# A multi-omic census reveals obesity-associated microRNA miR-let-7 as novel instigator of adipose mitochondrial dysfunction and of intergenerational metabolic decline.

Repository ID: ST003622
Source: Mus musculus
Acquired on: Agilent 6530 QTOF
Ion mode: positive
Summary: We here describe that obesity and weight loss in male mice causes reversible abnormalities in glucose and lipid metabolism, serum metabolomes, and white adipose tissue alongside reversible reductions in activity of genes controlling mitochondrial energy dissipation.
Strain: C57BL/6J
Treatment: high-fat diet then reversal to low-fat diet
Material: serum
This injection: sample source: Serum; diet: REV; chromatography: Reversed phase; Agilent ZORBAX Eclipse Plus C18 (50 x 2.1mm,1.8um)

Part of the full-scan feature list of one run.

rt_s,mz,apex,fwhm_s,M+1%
583,109.947,1.7e3,5,-
583,130.968,6.6e2,4,-
583,186.976,2.1e3,1,-
583,89.584,1.5e3,20,-
583,87.510,8.5e2,6,-
583,272.907,7.2e2,4,-
583,100.155,6.7e2,6,-
583,304.893,1.1e3,3,-
584,328.914,1.8e3,5,-
584,299.911,1.0e3,4,-
584,259.890,7.9e2,4,-
584,190.976,7.2e2,4,-
584,178.988,6.8e2,2,-
584,123.966,6.7e2,11,-
584,88.510,2.4e3,13,-
584,149.986,2.4e3,5,-
584,223.988,1.5e3,3,-
584,258.885,1.3e3,4,-
584,200.994,1.2e3,5,-
585,68.994,3.3e3,17,-
585,180.990,2.6e3,19,-
585,89.610,9.0e2,16,-
585,109.945,2.3e3,6,-
585,98.966,1.2e3,14,-
586,277.860,2.5e3,3,-
586,310.856,1.1e3,2,-
586,279.858,9.5e2,3,-
586,320.880,8.0e2,3,-
586,90.904,1.5e3,2,-
586,308.858,1.1e3,2,-
586,318.885,1.7e3,4,-
586,156.968,1.0e3,3,-
586,92.899,7.2e2,2,-
586,59.061,6.7e2,2,-
587,130.964,1.1e3,7,-
587,120.968,7.6e2,14,-
587,186.972,1.8e3,4,-
588,183.991,2.8e3,6,-
588,106.089,6.9e2,3,-
588,258.887,1.8e3,8,-
588,282.911,1.6e3,4,-
588,108.961,2.6e3,14,-
589,299.910,9.9e2,2,-
589,89.008,9.2e2,8,-
589,178.989,8.2e2,7,-
589,142.054,2.1e3,8,-
589,288.898,9.2e2,6,-
589,304.891,1.2e3,11,-
590,200.992,9.3e2,4,-
590,121.140,1.6e3,15,-
590,943.986,1.1e3,6,-
590,151.030,7.7e2,4,-
590,95.963,7.4e2,5,-
590,111.017,7.1e2,4,-
590,150.988,6.6e2,9,-
590,247.943,1.2e3,9,-
590,100.932,1.1e3,1,-
591,137.964,7.9e2,5,-
591,363.793,7.0e2,5,-
592,147.977,7.6e2,5,-
592,288.893,7.6e2,6,-
592,100.936,7.5e2,3,-
592,127.458,7.3e2,5,-
592,241.885,7.4e2,1,-
592,271.918,1.1e3,4,-
592,140.990,7.8e2,2,-
592,95.971,7.1e2,5,-
593,199.985,1.4e3,8,-
593,151.034,8.3e2,9,-
593,943.982,6.8e2,9,-
593,126.970,6.9e2,3,-
594,200.996,7.6e2,8,-
595,98.972,7.3e2,4,-
596,258.887,1.1e3,5,-
597,106.086,7.9e2,10,-
597,194.121,6.8e2,2,-
598,151.033,9.6e2,4,-
599,100.935,8.7e2,4,-
